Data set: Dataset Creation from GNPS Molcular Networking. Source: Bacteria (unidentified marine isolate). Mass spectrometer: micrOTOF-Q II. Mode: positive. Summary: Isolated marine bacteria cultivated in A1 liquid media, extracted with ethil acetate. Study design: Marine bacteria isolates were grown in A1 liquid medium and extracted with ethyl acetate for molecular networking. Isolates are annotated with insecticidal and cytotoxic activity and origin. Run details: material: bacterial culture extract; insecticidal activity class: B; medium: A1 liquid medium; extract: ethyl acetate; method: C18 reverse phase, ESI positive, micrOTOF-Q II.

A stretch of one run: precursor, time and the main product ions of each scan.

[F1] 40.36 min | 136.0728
strong (>30%): 91.0493 110.0542 120.0409
medium (5-30%): 92.0437

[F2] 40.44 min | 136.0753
strong (>30%): 92.0466 120.0418
medium (5-30%): 128.5138
weak (<5%): 73.7626

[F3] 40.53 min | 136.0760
strong (>30%): 92.0516 120.0384
medium (5-30%): 77.2181 81.4164 91.0473

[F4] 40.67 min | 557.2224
strong (>30%): 275.1423 277.1932 293.1431 301.1371 326.1161 327.0303 331.9025 368.8933 394.0040 423.0428 443.2548 443.9105 449.9705 460.1382 470.9012 484.9602 499.3484 521.0778

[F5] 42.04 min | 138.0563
strong (>30%): 91.0453 120.0398
medium (5-30%): 92.0464 119.8952

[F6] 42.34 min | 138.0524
strong (>30%): 120.0391 121.0447
medium (5-30%): 91.9626 92.0332
weak (<5%): 119.9409

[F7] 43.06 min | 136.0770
strong (>30%): 92.0440 120.0426
medium (5-30%): 55.2633 91.0584 91.2057 91.5003
weak (<5%): 66.8545
